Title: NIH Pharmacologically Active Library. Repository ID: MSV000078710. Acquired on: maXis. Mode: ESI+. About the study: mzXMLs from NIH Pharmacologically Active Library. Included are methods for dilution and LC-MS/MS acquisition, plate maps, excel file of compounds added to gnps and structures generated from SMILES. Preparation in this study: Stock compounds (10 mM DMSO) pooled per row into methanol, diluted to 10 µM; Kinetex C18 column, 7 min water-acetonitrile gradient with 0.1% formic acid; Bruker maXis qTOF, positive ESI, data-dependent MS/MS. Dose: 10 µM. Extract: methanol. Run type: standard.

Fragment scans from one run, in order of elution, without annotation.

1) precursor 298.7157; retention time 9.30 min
mz,intensity
158.9265,999
144.9630,743
126.9530,690
234.9943,643
140.9177,617
128.9814,476
201.0014,403
162.9727,371
110.9757,356
169.0377,345
192.0685,309
216.9827,298
226.0798,288
217.1852,282

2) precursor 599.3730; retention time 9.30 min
mz,intensity
385.1738,999
234.9926,797
403.1792,427
216.9832,410
599.3779,410
253.0032,404
404.1863,382
144.9655,370
413.3007,359
322.2588,342
362.3197,314
158.9272,286
421.0611,286
486.7877,286

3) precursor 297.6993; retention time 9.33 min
mz,intensity
216.9844,999
144.9597,546
158.9245,475
126.9485,420
198.9751,399
214.9153,399
162.9878,377
106.0017,349
128.9858,328
176.8371,328
244.1808,328
139.9007,322
186.9222,322
234.9905,322

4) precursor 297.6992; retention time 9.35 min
mz,intensity
158.9282,999
144.9648,733
140.9173,551
214.9207,428
232.9267,354
225.9152,350
150.9318,320
113.0050,271
180.9979,261
252.1694,261
110.8551,256
170.9286,246
126.9503,236
250.9363,236

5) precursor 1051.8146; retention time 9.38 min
mz,intensity
537.3948,999
538.3982,425
539.3854,198
926.0375,175
939.9410,130
290.0902,116
343.9789,116
422.3401,104
799.0112,104
557.4996,102
292.0903,97
540.4042,97
140.9241,94
529.8290,94

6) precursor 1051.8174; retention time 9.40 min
mz,intensity
537.3936,999
538.4011,183
822.7587,153
820.5280,132
795.2357,125
565.2905,123
232.9272,118
857.1769,104
385.1561,102
539.3889,102
386.2675,100
288.9323,97
206.8744,93
464.2466,90

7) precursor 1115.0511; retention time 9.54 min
mz,intensity
194.0347,999
196.0323,725
195.0330,213
112.0570,205
197.0237,180
128.0259,172
192.0271,172
922.0386,172
867.2872,168
204.0425,151
176.0174,147
524.9705,143
193.0213,131
927.6738,131

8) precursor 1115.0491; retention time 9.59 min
mz,intensity
194.0338,999
196.0335,818
151.0490,214
990.3984,210
149.0061,201
176.0233,197
195.0329,173
102.8935,161
202.0135,161
506.7081,157
790.9297,153
166.1953,149
302.8202,141
192.0241,129

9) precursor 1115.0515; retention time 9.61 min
mz,intensity
196.0308,999
194.0319,819
130.1060,197
867.7554,162
177.2208,152
192.0131,145
178.0219,142
554.8286,138
104.8816,135
295.1425,131
195.0428,128
204.0213,128
199.0963,124
1035.8184,124

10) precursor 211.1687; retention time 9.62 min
mz,intensity
211.1657,999
141.0563,376
172.9178,360
194.9227,330
161.0578,308
98.9745,300
176.9241,293
150.9170,285
177.9183,278
96.0551,263
194.1010,263
169.9474,233
60.0314,188
183.0924,188

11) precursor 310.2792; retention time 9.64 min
mz,intensity
109.0998,999
174.9102,677
102.0917,655
212.1261,577
216.8393,566
103.9604,555
151.9827,500
237.1772,500
278.8288,500
153.0840,488
184.9422,488
173.1301,477
223.0167,477
185.1263,466

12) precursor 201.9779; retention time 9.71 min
mz,intensity
97.9930,999
121.9540,663
101.9522,514
144.9527,495
169.9576,485
165.9058,465
149.9043,445
113.9677,435
137.9699,425
117.9324,406
139.8865,406
125.9647,386
145.0821,386
176.9668,386

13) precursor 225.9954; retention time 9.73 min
mz,intensity
97.9713,999
178.9420,545
144.9262,536
129.8429,490
136.1825,481
100.9366,445
138.9646,445
196.8756,445
145.9313,427
88.9590,409
113.9612,400
128.9509,400
121.0303,390
152.9927,381

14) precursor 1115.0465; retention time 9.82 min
mz,intensity
194.0340,999
196.0320,152
209.0041,149
801.0670,144
921.9910,125
846.6799,118
192.0217,115
149.0089,110
727.0219,107
916.0599,107
63.0779,105
176.0220,105
158.9583,102
772.9050,102

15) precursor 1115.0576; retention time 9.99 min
mz,intensity
194.0354,999
429.5045,463
196.0339,319
195.0422,304
204.0133,297
779.5208,261
943.9988,261
178.0223,232
932.5312,224
569.6483,210
707.2115,195
192.0191,174
951.6583,166
811.7781,152
